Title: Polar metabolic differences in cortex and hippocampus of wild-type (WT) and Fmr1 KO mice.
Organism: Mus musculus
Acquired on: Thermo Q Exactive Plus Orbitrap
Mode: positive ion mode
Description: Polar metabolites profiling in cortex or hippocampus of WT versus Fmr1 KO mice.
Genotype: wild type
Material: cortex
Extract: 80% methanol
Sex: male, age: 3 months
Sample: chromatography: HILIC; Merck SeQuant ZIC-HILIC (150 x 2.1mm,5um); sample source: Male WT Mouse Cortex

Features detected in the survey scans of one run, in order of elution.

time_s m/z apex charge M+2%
281 251.069 4.0e5 - -
281 325.154 1.8e5 - -
281 221.115 1.6e5 - -
281 178.053 1.1e5 - -
281 218.150 8.9e4 - -
281 220.083 7.3e4 - -
281 171.117 5.1e4 - -
283 115.063 5.1e5 - -
283 136.048 1.5e5 - -
283 265.176 7.5e4 - -
283 95.086 7.1e4 - -
283 86.072 6.9e4 - -
283 123.081 5.4e4 - -
284 172.112 3.7e5 - -
284 243.185 3.5e5 - -
284 101.108 1.4e5 - -
284 110.060 1.1e5 - -
284 131.118 9.5e4 - -
284 277.199 8.1e4 - -
284 127.087 7.8e4 - -
284 228.123 7.8e4 - -
284 156.138 6.2e4 - -
284 222.112 5.9e4 - -
284 118.123 5.3e4 - -
285 210.050 1.6e5 - -
285 138.103 1.2e5 - -
285 105.070 7.4e4 - -
285 170.118 4.7e4 - -
285 268.127 4.4e4 - -
287 203.103 1.5e5 - -
287 240.142 1.1e5 - -
287 212.105 1.1e5 - -
287 107.071 1.1e5 - -
287 289.025 9.0e4 - -
287 182.048 8.8e4 - -
287 124.039 8.7e4 - -
287 146.117 8.3e4 - -
287 167.076 7.9e4 - -
287 121.065 7.9e4 - -
287 222.116 5.4e4 - -
287 172.146 4.6e4 - -
288 132.066 2.9e5 - -
288 273.051 2.1e5 - -
288 190.014 1.3e5 - -
288 147.076 7.9e4 - -
288 252.048 7.8e4 - -
288 192.102 7.7e4 - -
288 251.054 7.6e4 - -
288 328.150 7.2e4 - -
288 279.080 7.0e4 - -
288 132.053 6.6e4 - -
288 244.063 5.5e4 - -
288 145.134 5.4e4 - -
290 149.060 4.7e5 - -
290 107.049 3.0e5 - -
290 276.180 2.2e5 - -
290 246.145 2.1e5 - -
290 255.145 2.1e5 - -
290 227.139 1.5e5 - -
290 190.086 1.3e5 - -
290 585.302 1.2e5 - -
290 213.094 1.0e5 - -
290 226.082 9.0e4 - -
290 148.076 7.9e4 - -
290 119.073 7.0e4 - -
290 261.121 5.9e4 - -
291 166.080 2.1e5 - -
291 214.099 1.8e5 - -
291 102.047 1.3e5 - -
291 204.087 1.2e5 - -
291 167.083 1.2e5 - -
291 120.075 9.6e4 - -
293 91.055 6.5e5 - -
293 131.049 4.9e5 - -
293 172.112 4.4e5 - -
293 183.186 3.3e5 - -
293 168.069 2.8e5 - -
293 143.118 2.4e5 - -
293 156.042 2.4e5 - -
293 94.066 2.3e5 - -
293 129.048 2.1e5 - -
293 166.094 2.1e5 - -
293 213.139 1.9e5 - -
293 211.996 1.8e5 - -
293 85.077 1.7e5 - -
293 681.857 1.5e5 - -
293 317.181 1.4e5 - -
293 198.128 1.3e5 - -
293 458.308 1.3e5 - -
293 144.081 1.2e5 - -
293 163.042 1.2e5 - -
293 212.105 1.2e5 - -
293 137.107 1.1e5 - -
293 169.133 1.1e5 - -
293 96.064 9.9e4 - -
293 625.119 9.3e4 - -
293 98.060 9.1e4 - -
293 168.090 9.0e4 - -
293 166.096 8.5e4 - -
293 136.086 8.2e4 - -
